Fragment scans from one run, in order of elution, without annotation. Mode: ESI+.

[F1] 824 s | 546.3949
546.3975;100
529.4565;7
529.4387;2
529.3734;34
487.2675;10
427.3043;36
413.2812;2
403.2356;13
399.2723;6
385.2607;1
371.2400;7
369.3541;4
259.1696;2
229.0785;15
227.0862;2
224.0229;5
167.9914;4
165.0927;1
135.0793;5
133.0811;1
102.1278;2
88.1140;2

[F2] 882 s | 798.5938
798.5838;25
408.3082;4
391.2834;100
279.1601;11
261.1493;4
184.0752;1
167.0334;6
149.0229;20
113.1332;2

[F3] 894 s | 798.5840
798.5834;18
780.5534;1
408.3080;2
391.2827;100
279.1581;8
261.1483;3
167.0331;6
149.0231;20
113.1333;3

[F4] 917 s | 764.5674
764.5688;100
747.6055;1
747.5024;1
617.1841;4
616.1771;1
579.5327;27
184.0729;1
102.1285;11
88.1136;1

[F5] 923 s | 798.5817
798.5852;18
408.3087;2
391.2830;100
279.1585;7
261.1475;3
167.0328;6
149.0231;20
113.1327;3

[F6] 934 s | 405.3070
405.3120;100
388.3684;15
388.3492;3
388.3241;5
387.2569;3
370.3513;5
370.3180;8
352.2509;5
345.0689;5
302.9425;6
300.9374;5
275.1611;4
275.0448;7
259.0301;10
257.0351;4
241.0227;8
214.2600;7
198.9806;5
182.9817;4
164.9542;6
149.0226;46
128.9547;3

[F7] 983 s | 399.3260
399.3229;100
382.3726;4
381.3151;23
363.3101;1
356.9819;5
339.1563;5
339.1150;1
338.9672;32
299.1603;6
296.2962;2
294.9553;1
279.0542;1
274.9753;3
269.1948;1
256.9637;13
234.8996;3
214.9534;1
199.0723;2
180.9807;2
173.0963;4
88.1139;2
59.0630;1

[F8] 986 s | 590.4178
590.4223;100
573.4023;26
447.2645;2
447.2436;1
369.3566;3
291.2310;5
247.2079;1
200.2372;32
133.0860;2
88.1122;1
59.0630;4

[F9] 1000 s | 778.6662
761.6290;31
760.6541;2
743.6190;100
731.5890;8
725.6122;5
617.1617;1
507.3309;4
491.3404;16
489.3217;3
479.3008;5
473.3282;15
461.2962;4
271.0419;1
253.0398;3
239.0591;3
237.0423;8
225.0054;2
221.0472;11
209.0136;1
193.0151;2
116.1438;2

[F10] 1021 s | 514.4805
514.4805;100
240.9542;4
230.9519;1
102.1300;4
88.1132;88

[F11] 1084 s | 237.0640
219.1406;2
219.0875;6
219.0522;9
219.0210;2
195.0362;16
177.0814;4
177.0415;9
177.0090;13
159.0691;3
159.0321;32
158.9955;59
149.0201;2
136.9219;2
117.0250;3
116.9846;10
116.9687;13
99.0117;2
98.9766;100
88.1122;2
71.9551;3
56.9669;4
54.9884;4

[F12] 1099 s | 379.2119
379.2125;13
360.9246;5
337.0020;5
319.0138;5
318.9646;3
316.9857;4
276.9613;13
275.0083;13
274.9729;11
258.9563;27
257.0000;8
256.9648;25
249.0762;4
232.9648;24
216.9521;4
214.9914;3
214.9534;100
198.9582;4
196.9413;8
172.9426;15
154.9302;9
149.0234;25

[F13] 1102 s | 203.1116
203.1116;17
186.1200;7
186.0354;2
185.0966;4
170.1100;2
161.9667;2
161.1007;4
161.0665;29
161.0302;7
157.0897;4
155.0847;5
151.0763;3
143.0854;3
143.0559;42
143.0188;29
128.0609;3
123.0793;3
119.0193;24
111.0066;5
101.9509;4
101.0094;100
82.9989;55

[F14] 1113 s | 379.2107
379.2112;6
337.0134;3
336.9822;2
318.9974;6
318.9619;3
276.9692;3
276.9527;5
275.0110;11
274.9773;11
274.9424;2
258.9578;23
257.0013;8
256.9644;25
232.9639;22
216.9506;2
214.9532;100
198.9582;2
196.9427;5
172.9425;17
154.9323;5
149.0235;20
98.9761;3

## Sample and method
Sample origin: Rattus norvegicus
Study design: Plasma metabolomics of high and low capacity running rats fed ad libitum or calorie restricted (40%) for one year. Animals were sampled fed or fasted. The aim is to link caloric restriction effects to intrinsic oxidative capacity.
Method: reversed phase LC-QTOF
Material: plasma
Treatment: ad libitum feeding
Time: 52 weeks of diet
Feeding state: Fast
Genotype: low capacity runner
Dataset: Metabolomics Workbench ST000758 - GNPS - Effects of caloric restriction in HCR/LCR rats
